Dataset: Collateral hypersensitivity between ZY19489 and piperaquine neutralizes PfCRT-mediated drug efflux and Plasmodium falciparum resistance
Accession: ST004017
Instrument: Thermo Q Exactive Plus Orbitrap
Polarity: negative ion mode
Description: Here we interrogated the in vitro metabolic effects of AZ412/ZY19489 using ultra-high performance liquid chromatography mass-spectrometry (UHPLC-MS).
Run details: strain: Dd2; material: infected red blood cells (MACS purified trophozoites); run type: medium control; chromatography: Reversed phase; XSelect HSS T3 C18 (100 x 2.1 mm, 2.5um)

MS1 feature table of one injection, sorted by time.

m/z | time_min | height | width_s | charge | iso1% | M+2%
535.449 | 19.04 | 9.3e4 | 4 | - | - | -
307.180 | 19.04 | 9.0e4 | 6 | - | - | -
342.265 | 19.04 | 7.9e4 | 4 | - | - | -
349.227 | 19.04 | 6.9e4 | 13 | - | - | -
453.371 | 19.05 | 6.6e5 | 6 | 1 | 26 | -
299.234 | 19.05 | 4.1e5 | 6 | 1 | 18 | -
393.349 | 19.05 | 3.9e5 | 6 | 1 | 23 | -
308.187 | 19.05 | 3.4e5 | 32 | 1 | 17 | -
395.292 | 19.05 | 3.3e5 | 8 | 1 | 24 | -
303.193 | 19.05 | 3.1e5 | 6 | - | - | -
337.209 | 19.05 | 2.3e5 | 5 | 1 | 23 | -
429.298 | 19.05 | 2.1e5 | 6 | 1 | 28 | -
412.271 | 19.05 | 1.9e5 | 10 | 1 | 21 | -
429.326 | 19.05 | 1.3e5 | 7 | - | - | -
424.355 | 19.05 | 8.7e4 | 8 | - | - | -
437.339 | 19.05 | 8.2e4 | 22 | - | - | -
533.433 | 19.05 | 7.1e4 | 3 | - | - | -
401.339 | 19.06 | 2.8e5 | 8 | 1 | 28 | -
427.310 | 19.06 | 9.5e4 | 5 | - | - | -
483.381 | 19.06 | 8.8e4 | 8 | - | - | -
309.255 | 19.06 | 7.2e4 | 4 | - | - | -
424.308 | 19.07 | 3.1e5 | 6 | 1 | 25 | -
328.177 | 19.07 | 2.1e5 | 8 | - | - | -
579.402 | 19.07 | 1.1e5 | 7 | - | - | -
363.206 | 19.07 | 9.5e4 | 16 | - | - | -
470.397 | 19.07 | 8.5e4 | 8 | - | - | -
321.184 | 19.07 | 8.1e4 | 9 | - | - | -
382.308 | 19.08 | 2.2e5 | 6 | 1 | 23 | -
581.418 | 19.08 | 8.1e4 | 5 | - | - | -
353.050 | 19.09 | 1.0e5 | 5 | - | - | -
347.187 | 19.09 | 7.2e4 | 3 | - | - | -
509.360 | 19.10 | 2.3e5 | 6 | 1 | 30 | -
353.318 | 19.10 | 2.2e5 | 6 | 1 | 24 | -
388.246 | 19.10 | 2.2e5 | 9 | - | - | -
565.423 | 19.10 | 1.8e5 | 5 | 1 | 31 | -
471.381 | 19.10 | 1.4e5 | 7 | - | - | -
524.371 | 19.10 | 1.2e5 | 5 | - | - | -
386.328 | 19.10 | 1.2e5 | 7 | - | - | -
447.337 | 19.10 | 1.1e5 | 7 | - | - | -
426.323 | 19.10 | 1.0e5 | 9 | - | - | -
347.181 | 19.10 | 9.3e4 | 5 | - | - | -
277.145 | 19.10 | 9.0e4 | 6 | - | - | -
345.204 | 19.10 | 7.5e4 | 5 | - | - | -
493.366 | 19.10 | 7.4e4 | 8 | - | - | -
442.318 | 19.10 | 7.1e4 | 7 | - | - | -
373.227 | 19.10 | 7.0e4 | 6 | - | - | -
453.334 | 19.10 | 7.0e4 | 19 | - | - | -
293.188 | 19.11 | 2.4e5 | 8 | 1 | 18 | -
369.981 | 19.11 | 1.3e5 | 5 | - | - | -
310.276 | 19.11 | 1.2e5 | 9 | - | - | -
330.208 | 19.12 | 1.4e5 | 6 | - | - | -
387.236 | 19.12 | 1.2e5 | 6 | - | - | -
387.324 | 19.12 | 8.6e4 | 8 | - | - | -
384.196 | 19.13 | 2.8e5 | 16 | 1 | 25 | 33
388.233 | 19.13 | 2.7e5 | 6 | - | - | -
281.188 | 19.13 | 2.4e5 | 15 | - | - | -
315.182 | 19.13 | 1.0e5 | 6 | - | - | -
338.193 | 19.13 | 8.6e4 | 22 | - | - | -
367.297 | 19.14 | 6.5e5 | 19 | - | - | -
327.230 | 19.14 | 3.5e5 | 10 | 1 | 19 | -
469.365 | 19.14 | 2.3e5 | 8 | 1 | 31 | -
402.206 | 19.14 | 1.7e5 | 15 | - | - | -
309.183 | 19.14 | 1.5e5 | 8 | - | - | -
262.145 | 19.14 | 1.5e5 | 7 | - | - | -
283.156 | 19.14 | 1.3e5 | 5 | - | - | -
497.397 | 19.14 | 1.0e5 | 9 | - | - | -
445.321 | 19.14 | 7.3e4 | 5 | - | - | -
352.190 | 19.15 | 1.9e5 | 5 | - | - | -
409.344 | 19.15 | 1.5e5 | 7 | - | - | -
340.286 | 19.15 | 1.3e5 | 8 | - | - | -
376.235 | 19.15 | 1.2e5 | 6 | - | - | -
368.209 | 19.15 | 1.1e5 | 53 | - | - | -
329.209 | 19.15 | 9.6e4 | 17 | - | - | -
457.402 | 19.16 | 1.7e5 | 9 | 1 | 32 | -
352.286 | 19.16 | 8.0e4 | 6 | - | - | -
291.185 | 19.17 | 3.4e5 | 14 | 1 | 17 | 34
250.145 | 19.17 | 2.1e5 | 24 | - | - | -
251.213 | 19.17 | 2.0e5 | 5 | - | - | -
368.301 | 19.17 | 1.6e5 | 18 | - | - | -
304.169 | 19.18 | 3.9e5 | 11 | 1 | 16 | 33
525.392 | 19.18 | 2.0e5 | 6 | 1 | 28 | -
304.192 | 19.18 | 1.4e5 | 6 | - | - | -
266.153 | 19.18 | 8.2e4 | 8 | - | - | -
349.287 | 19.18 | 6.8e4 | 5 | - | - | -
359.256 | 19.19 | 5.8e5 | 10 | 1 | 21 | -
255.208 | 19.19 | 2.7e5 | 15 | 1 | 18 | -
308.260 | 19.19 | 2.2e5 | 5 | - | - | -
324.182 | 19.19 | 2.2e5 | 27 | - | - | -
511.376 | 19.19 | 1.7e5 | 4 | - | - | -
393.240 | 19.19 | 1.3e5 | 35 | - | - | -
422.365 | 19.19 | 1.1e5 | 6 | - | - | -
357.313 | 19.19 | 1.0e5 | 12 | - | - | -
322.276 | 19.19 | 9.9e4 | 6 | - | - | -
376.194 | 19.19 | 8.0e4 | 4 | - | - | -
498.392 | 19.19 | 7.8e4 | 5 | - | - | -
540.402 | 19.19 | 7.5e4 | 4 | - | - | -
419.204 | 19.19 | 7.4e4 | 3 | - | - | -
362.230 | 19.19 | 6.8e4 | 4 | - | - | -
485.361 | 19.20 | 6.2e5 | 4 | 1 | 23 | -
338.271 | 19.20 | 5.1e5 | 5 | 1 | 23 | -
348.219 | 19.20 | 4.9e5 | 23 | 1 | 22 | -
278.153 | 19.20 | 3.8e5 | 5 | 1 | 16 | 37
291.172 | 19.20 | 3.6e5 | 5 | - | - | -
347.205 | 19.20 | 3.3e5 | 5 | - | - | -
469.329 | 19.20 | 1.4e5 | 6 | - | - | -
267.172 | 19.20 | 1.2e5 | 10 | - | - | -
345.240 | 19.20 | 1.1e5 | 25 | - | - | -
541.387 | 19.20 | 1.1e5 | 5 | - | - | -
320.187 | 19.20 | 9.8e4 | 94 | - | - | -
527.407 | 19.20 | 9.1e4 | 5 | - | - | -
482.386 | 19.20 | 8.2e4 | 5 | - | - | -
542.418 | 19.20 | 7.9e4 | 3 | - | - | -
507.343 | 19.20 | 7.3e4 | 5 | - | - | -
553.387 | 19.21 | 5.0e5 | 4 | 1 | 34 | -
250.218 | 19.21 | 2.1e5 | 5 | - | - | -
524.407 | 19.21 | 1.3e5 | 5 | - | - | -
271.203 | 19.21 | 1.1e5 | 19 | - | - | -
361.191 | 19.21 | 7.6e4 | 12 | - | - | -
593.419 | 19.21 | 7.4e4 | 4 | - | - | -
368.318 | 19.22 | 5.4e5 | 5 | 1 | 24 | -
416.228 | 19.22 | 3.4e5 | 5 | 1 | 16 | -
397.308 | 19.22 | 3.1e5 | 8 | 1 | 24 | -
372.220 | 19.22 | 2.5e5 | 5 | - | - | -
621.413 | 19.22 | 1.6e5 | 4 | 1 | 29 | -
415.231 | 19.22 | 1.5e5 | 5 | - | - | -
367.225 | 19.22 | 1.4e5 | 29 | - | - | -
370.235 | 19.22 | 1.4e5 | 5 | - | - | -
335.199 | 19.22 | 1.2e5 | 6 | - | - | -
539.371 | 19.22 | 9.8e4 | 7 | - | - | -
591.403 | 19.22 | 9.4e4 | 5 | - | - | -
537.355 | 19.22 | 8.1e4 | 5 | - | - | -
381.313 | 19.22 | 7.9e4 | 13 | - | - | -
592.434 | 19.22 | 7.4e4 | 3 | - | - | -
334.251 | 19.23 | 6.5e5 | 5 | 1 | 21 | -
317.201 | 19.23 | 5.4e5 | 6 | 1 | 18 | 32
346.180 | 19.23 | 4.5e5 | 5 | 1 | 18 | 32
415.355 | 19.23 | 2.0e5 | 6 | 1 | 22 | -
315.201 | 19.23 | 1.5e5 | 17 | - | - | -
329.245 | 19.24 | 4.1e5 | 8 | 1 | 18 | -
370.227 | 19.24 | 1.6e5 | 4 | - | - | -
305.201 | 19.24 | 1.3e5 | 6 | - | - | -
444.974 | 19.24 | 8.9e4 | 3 | - | - | -
316.169 | 19.25 | 5.1e5 | 14 | 1 | 16 | 34
292.192 | 19.25 | 2.4e5 | 10 | - | - | -
290.153 | 19.25 | 1.8e5 | 6 | - | - | -
254.213 | 19.25 | 1.4e5 | 6 | - | - | -
327.266 | 19.25 | 1.0e5 | 6 | - | - | -
434.311 | 19.25 | 1.0e5 | 5 | - | - | -
294.172 | 19.26 | 5.7e5 | 25 | 1 | 16 | -
252.197 | 19.26 | 2.4e5 | 22 | - | - | -
313.166 | 19.26 | 1.4e5 | 5 | - | - | -
283.240 | 19.26 | 7.4e4 | 9 | - | - | -
423.360 | 19.27 | 1.9e5 | 5 | 1 | 26 | -
357.232 | 19.27 | 8.8e4 | 6 | - | - | -
397.235 | 19.27 | 8.6e4 | 46 | - | - | -
356.281 | 19.27 | 7.4e4 | 5 | - | - | -
361.227 | 19.28 | 2.0e5 | 19 | - | - | -
373.313 | 19.28 | 1.6e5 | 5 | - | - | -
322.216 | 19.28 | 1.4e5 | 6 | - | - | -
418.316 | 19.28 | 9.7e4 | 5 | - | - | -
364.250 | 19.28 | 6.8e4 | 6 | - | - | -
332.245 | 19.29 | 5.5e5 | 6 | 1 | 18 | -
346.261 | 19.29 | 4.5e5 | 6 | 1 | 21 | 14
394.294 | 19.29 | 1.3e5 | 5 | - | - | -
292.156 | 19.29 | 1.1e5 | 56 | - | - | -
321.255 | 19.29 | 7.4e4 | 9 | - | - | -
470.397 | 19.29 | 6.7e4 | 10 | - | - | -
526.460 | 19.30 | 7.9e4 | 10 | - | - | -
309.256 | 19.31 | 5.4e5 | 5 | 1 | 21 | -
281.176 | 19.31 | 2.9e5 | 8 | 1 | 19 | -
395.328 | 19.31 | 2.1e5 | 6 | - | - | -
541.459 | 19.31 | 1.2e5 | 4 | - | - | -
350.175 | 19.31 | 1.2e5 | 8 | - | - | -
391.274 | 19.32 | 5.1e5 | 5 | 1 | 21 | 30
264.138 | 19.32 | 4.5e5 | 4 | 1 | 11 | 29
415.319 | 19.32 | 4.4e5 | 7 | 1 | 24 | -
380.209 | 19.32 | 3.7e5 | 6 | 1 | 20 | -
418.326 | 19.32 | 1.8e5 | 45 | - | - | -
385.235 | 19.32 | 1.5e5 | 15 | - | - | -
303.193 | 19.32 | 1.3e5 | 8 | - | - | -
295.156 | 19.32 | 8.1e4 | 15 | - | - | -
458.274 | 19.32 | 7.6e4 | 6 | - | - | -
370.180 | 19.32 | 7.6e4 | 16 | - | - | -
452.359 | 19.32 | 6.7e4 | 5 | - | - | -
330.185 | 19.33 | 5.3e5 | 6 | 1 | 20 | 49
359.211 | 19.33 | 3.3e5 | 10 | 1 | 16 | 33
399.251 | 19.33 | 3.1e5 | 20 | - | - | -
336.219 | 19.33 | 3.1e5 | 22 | 1 | 25 | -
302.190 | 19.33 | 2.5e5 | 6 | - | - | -
394.224 | 19.33 | 2.4e5 | 35 | 1 | 22 | -
260.143 | 19.33 | 1.3e5 | 6 | - | - | -
323.198 | 19.33 | 1.1e5 | 41 | - | - | -
384.313 | 19.33 | 1.1e5 | 7 | - | - | -
455.314 | 19.33 | 1.1e5 | 12 | - | - | -
304.187 | 19.33 | 9.5e4 | 4 | - | - | -
353.209 | 19.33 | 9.1e4 | 46 | - | - | -
471.345 | 19.33 | 9.1e4 | 6 | - | - | -
284.151 | 19.33 | 8.9e4 | 4 | - | - | -
420.276 | 19.33 | 7.8e4 | 6 | - | - | -
377.203 | 19.33 | 7.6e4 | 5 | - | - | -
521.360 | 19.33 | 7.2e4 | 5 | - | - | -
453.334 | 19.33 | 7.1e4 | 3 | - | - | -
410.219 | 19.33 | 6.9e4 | 37 | - | - | -
412.271 | 19.34 | 6.6e5 | 7 | 1 | 22 | -
353.282 | 19.34 | 4.5e5 | 9 | 1 | 19 | -
375.206 | 19.34 | 2.4e5 | 6 | - | - | -
388.227 | 19.34 | 2.4e5 | 10 | - | - | -
537.392 | 19.34 | 8.9e4 | 6 | - | - | -
509.397 | 19.35 | 1.2e5 | 7 | - | - | -
688.951 | 19.36 | 8.0e4 | 3 | - | - | -
254.177 | 19.37 | 6.7e5 | 9 | 1 | 16 | -
336.303 | 19.37 | 2.6e5 | 5 | - | - | -
316.250 | 19.37 | 2.5e5 | 6 | - | - | -
372.280 | 19.37 | 1.9e5 | 5 | - | - | -
343.225 | 19.37 | 1.3e5 | 41 | - | - | -
525.392 | 19.37 | 1.3e5 | 5 | - | - | -
275.187 | 19.37 | 1.0e5 | 9 | - | - | -
398.211 | 19.37 | 9.6e4 | 7 | - | - | -
437.982 | 19.37 | 9.4e4 | 3 | - | - | -
422.365 | 19.37 | 9.1e4 | 5 | - | - | -
499.412 | 19.37 | 8.7e4 | 16 | - | - | -
279.172 | 19.37 | 7.6e4 | 9 | - | - | -
390.224 | 19.37 | 7.4e4 | 6 | - | - | -
265.145 | 19.37 | 6.8e4 | 5 | - | - | -
339.302 | 19.38 | 4.9e5 | 7 | - | - | -
320.200 | 19.38 | 4.2e5 | 24 | 1 | 17 | 43
314.234 | 19.38 | 3.9e5 | 11 | 1 | 20 | -
352.190 | 19.38 | 3.9e5 | 6 | 1 | 17 | 29
460.030 | 19.38 | 3.5e5 | 4 | - | - | -
393.975 | 19.38 | 3.2e5 | 4 | - | - | -
288.218 | 19.38 | 2.7e5 | 5 | - | - | -
435.985 | 19.38 | 2.2e5 | 5 | - | - | -
382.308 | 19.38 | 1.5e5 | 5 | - | - | -
304.156 | 19.38 | 1.1e5 | 9 | - | - | -
444.054 | 19.38 | 1.1e5 | 4 | - | - | -
446.014 | 19.38 | 9.8e4 | 3 | - | - | -
324.195 | 19.38 | 9.7e4 | 5 | - | - | -
459.033 | 19.38 | 9.1e4 | 3 | - | - | -
369.248 | 19.38 | 7.8e4 | 21 | - | - | -
321.195 | 19.38 | 7.5e4 | 24 | - | - | -
303.229 | 19.38 | 7.4e4 | 3 | - | - | -
335.183 | 19.38 | 7.4e4 | 6 | - | - | -
372.240 | 19.39 | 3.2e5 | 17 | - | - | -
376.235 | 19.39 | 2.2e5 | 6 | - | - | -
351.230 | 19.39 | 2.0e5 | 24 | - | - | -
424.355 | 19.39 | 1.0e5 | 9 | - | - | -
346.143 | 19.39 | 9.4e4 | 5 | - | - | -
356.200 | 19.39 | 7.1e4 | 3 | - | - | -
357.240 | 19.40 | 5.2e5 | 13 | 1 | 21 | -
279.208 | 19.40 | 3.3e5 | 9 | 1 | 19 | -
333.177 | 19.40 | 3.1e5 | 9 | - | - | -
362.217 | 19.40 | 1.5e5 | 5 | - | - | -
329.153 | 19.40 | 1.3e5 | 5 | - | - | -
283.203 | 19.40 | 1.2e5 | 20 | - | - | -
553.386 | 19.40 | 7.7e4 | 3 | - | - | -
350.193 | 19.40 | 7.6e4 | 14 | - | - | -
481.402 | 19.40 | 7.5e4 | 5 | - | - | -
323.271 | 19.40 | 7.1e4 | 5 | - | - | -
311.975 | 19.41 | 4.0e5 | 5 | - | - | -
402.212 | 19.41 | 3.6e5 | 5 | - | - | -
251.177 | 19.41 | 2.5e5 | 6 | - | - | -
285.219 | 19.41 | 2.2e5 | 20 | - | - | -
381.240 | 19.41 | 2.2e5 | 28 | - | - | -
346.203 | 19.41 | 1.4e5 | 27 | - | - | -
378.193 | 19.41 | 9.2e4 | 17 | - | - | -
592.397 | 19.41 | 8.6e4 | 3 | - | - | -
266.164 | 19.41 | 8.2e4 | 3 | - | - | -
606.413 | 19.41 | 7.9e4 | 3 | - | - | -
361.221 | 19.41 | 7.8e4 | 3 | - | - | -
593.418 | 19.41 | 7.5e4 | 3 | - | - | -
366.229 | 19.42 | 5.5e5 | 19 | 1 | 20 | -
355.225 | 19.42 | 5.2e5 | 11 | 1 | 22 | -
286.203 | 19.42 | 5.1e5 | 24 | 1 | 17 | -
385.308 | 19.42 | 3.1e5 | 7 | 1 | 22 | -
315.193 | 19.42 | 2.7e5 | 5 | - | - | -
401.215 | 19.42 | 1.9e5 | 5 | - | - | -
309.172 | 19.42 | 1.5e5 | 7 | - | - | -
349.191 | 19.42 | 1.4e5 | 25 | - | - | -
377.245 | 19.42 | 1.3e5 | 17 | - | - | -
318.229 | 19.42 | 1.3e5 | 12 | - | - | -
337.214 | 19.42 | 1.3e5 | 58 | - | - | -
416.228 | 19.42 | 1.2e5 | 8 | - | - | -
389.240 | 19.42 | 9.6e4 | 5 | - | - | -
372.220 | 19.42 | 9.6e4 | 5 | - | - | -
310.239 | 19.42 | 9.1e4 | 11 | - | - | -
607.398 | 19.42 | 7.1e4 | 3 | - | - | -
372.251 | 19.43 | 4.0e5 | 6 | 1 | 18 | -
457.402 | 19.43 | 2.6e5 | 6 | - | - | -
258.208 | 19.43 | 2.0e5 | 6 | - | - | -
391.261 | 19.43 | 1.9e5 | 7 | - | - | -
306.172 | 19.43 | 1.2e5 | 43 | - | - | -
427.354 | 19.43 | 1.1e5 | 13 | - | - | -
467.350 | 19.43 | 9.4e4 | 16 | - | - | -
484.376 | 19.43 | 7.3e4 | 5 | - | - | -
348.177 | 19.43 | 6.8e4 | 5 | - | - | -
447.287 | 19.43 | 6.8e4 | 13 | - | - | -
313.214 | 19.44 | 3.1e5 | 27 | - | - | -
306.185 | 19.44 | 9.2e4 | 6 | - | - | -
321.255 | 19.44 | 8.1e4 | 4 | - | - | -
652.601 | 19.44 | 8.1e4 | 3 | - | - | -
433.357 | 19.44 | 7.9e4 | 4 | - | - | -
423.264 | 19.44 | 7.2e4 | 3 | - | - | -
358.261 | 19.44 | 6.7e4 | 6 | - | - | -
423.324 | 19.45 | 3.2e5 | 10 | 1 | 26 | -
255.172 | 19.45 | 1.0e5 | 8 | - | - | -
395.365 | 19.45 | 8.2e4 | 18 | - | - | -
349.227 | 19.46 | 5.8e5 | 5 | - | - | -
345.196 | 19.46 | 4.3e5 | 6 | 1 | 17 | 30
313.250 | 19.46 | 3.2e5 | 6 | 1 | 21 | -
351.224 | 19.46 | 1.9e5 | 5 | - | - | -
622.518 | 19.46 | 1.8e5 | 4 | - | - | -
334.203 | 19.46 | 1.6e5 | 37 | - | - | -
364.261 | 19.46 | 8.3e4 | 6 | - | - | -
347.175 | 19.46 | 8.3e4 | 3 | - | - | -
360.259 | 19.46 | 7.9e4 | 5 | - | - | -
294.185 | 19.46 | 7.7e4 | 5 | - | - | -
405.240 | 19.46 | 6.9e4 | 23 | - | - | -
368.245 | 19.47 | 4.1e5 | 36 | - | - | -
373.313 | 19.47 | 2.1e5 | 8 | - | - | -
418.316 | 19.47 | 1.9e5 | 8 | - | - | -
413.339 | 19.47 | 1.8e5 | 9 | - | - | -
371.219 | 19.47 | 7.5e4 | 12 | - | - | -
319.216 | 19.47 | 2.9e5 | 10 | - | - | -
311.235 | 19.47 | 2.5e5 | 34 | - | - | -
394.294 | 19.47 | 1.6e5 | 7 | - | - | -
482.283 | 19.47 | 1.2e5 | 5 | - | - | -
389.222 | 19.47 | 1.1e5 | 13 | - | - | -
661.565 | 19.47 | 9.8e4 | 3 | - | - | -
319.198 | 19.47 | 8.0e4 | 5 | - | - | -
428.314 | 19.48 | 2.9e5 | 11 | - | - | -
411.262 | 19.48 | 2.8e5 | 5 | - | - | -
315.266 | 19.48 | 2.6e5 | 7 | 1 | 17 | -
459.270 | 19.48 | 2.5e5 | 5 | - | - | -
697.540 | 19.48 | 2.4e5 | 3 | 1 | 41 | -
702.519 | 19.48 | 2.2e5 | 3 | 1 | 44 | -
332.271 | 19.48 | 1.5e5 | 6 | - | - | -
659.477 | 19.48 | 1.3e5 | 4 | - | - | -
426.323 | 19.48 | 1.3e5 | 7 | - | - | -
455.386 | 19.48 | 1.1e5 | 35 | - | - | -
458.274 | 19.48 | 1.1e5 | 4 | - | - | -
481.286 | 19.48 | 9.9e4 | 5 | - | - | -
321.213 | 19.48 | 9.7e4 | 9 | - | - | -
337.287 | 19.48 | 9.5e4 | 8 | - | - | -
313.166 | 19.48 | 8.0e4 | 5 | - | - | -
435.251 | 19.48 | 7.6e4 | 21 | - | - | -
511.376 | 19.48 | 7.1e4 | 6 | - | - | -
636.461 | 19.49 | 1.6e5 | 4 | - | - | -
268.229 | 19.49 | 1.4e5 | 6 | - | - | -
401.266 | 19.49 | 1.0e5 | 18 | - | - | -
363.206 | 19.49 | 9.3e4 | 12 | - | - | -
448.327 | 19.49 | 9.1e4 | 7 | - | - | -
509.360 | 19.50 | 1.6e5 | 7 | - | - | -
593.418 | 19.50 | 8.0e4 | 4 | - | - | -
595.507 | 19.51 | 2.1e5 | 5 | 1 | 37 | -
277.145 | 19.51 | 1.6e5 | 9 | - | - | -
322.276 | 19.51 | 1.4e5 | 10 | - | - | -
623.440 | 19.51 | 9.8e4 | 3 | - | - | -
400.290 | 19.51 | 8.0e4 | 12 | - | - | -
369.248 | 19.51 | 8.0e4 | 10 | - | - | -
559.376 | 19.51 | 7.5e4 | 3 | - | - | -
580.397 | 19.51 | 7.4e4 | 2 | - | - | -
346.239 | 19.52 | 2.1e5 | 9 | - | - | -
582.486 | 19.52 | 1.5e5 | 4 | - | - | -
404.245 | 19.52 | 1.3e5 | 37 | - | - | -
552.402 | 19.52 | 1.1e5 | 3 | - | - | -
353.198 | 19.52 | 9.5e4 | 4 | - | - | -
293.224 | 19.52 | 8.7e4 | 13 | - | - | -
401.222 | 19.52 | 7.3e4 | 24 | - | - | -
401.339 | 19.52 | 7.3e4 | 10 | - | - | -
380.201 | 19.52 | 7.0e4 | 3 | - | - | -
329.209 | 19.53 | 3.4e5 | 5 | - | - | -
409.272 | 19.53 | 3.4e5 | 13 | 1 | 25 | -
293.188 | 19.53 | 3.2e5 | 6 | 1 | 18 | -
348.195 | 19.53 | 2.3e5 | 18 | - | - | -
494.970 | 19.53 | 2.2e5 | 5 | - | - | -
256.229 | 19.53 | 1.2e5 | 5 | - | - | -
496.340 | 19.53 | 1.0e5 | 5 | - | - | -
368.292 | 19.53 | 9.9e4 | 6 | - | - | -
372.195 | 19.53 | 8.4e4 | 24 | - | - | -
321.219 | 19.53 | 8.4e4 | 26 | - | - | -
473.219 | 19.53 | 7.8e4 | 3 | - | - | -
402.206 | 19.53 | 7.7e4 | 7 | - | - | -
481.365 | 19.53 | 7.6e4 | 8 | - | - | -
316.250 | 19.54 | 4.8e5 | 5 | 1 | 21 | -
333.219 | 19.54 | 2.2e5 | 6 | - | - | -
406.224 | 19.54 | 1.7e5 | 7 | - | - | -
263.213 | 19.54 | 1.4e5 | 6 | - | - | -
292.206 | 19.54 | 1.2e5 | 5 | - | - | -
416.277 | 19.54 | 9.3e4 | 6 | - | - | -
385.227 | 19.54 | 9.2e4 | 7 | - | - | -
391.225 | 19.54 | 8.1e4 | 20 | - | - | -
620.429 | 19.54 | 7.0e4 | 2 | - | - | -
396.218 | 19.54 | 6.7e4 | 2 | - | - | -
265.193 | 19.55 | 3.0e5 | 19 | - | - | -
276.197 | 19.55 | 1.7e5 | 6 | - | - | -
738.948 | 19.55 | 7.1e4 | 3 | - | - | -
302.234 | 19.56 | 2.6e5 | 7 | - | - | -
391.238 | 19.56 | 8.1e4 | 11 | - | - | -
306.208 | 19.57 | 3.9e5 | 6 | 1 | 22 | -
250.145 | 19.57 | 3.2e5 | 9 | 1 | 17 | -
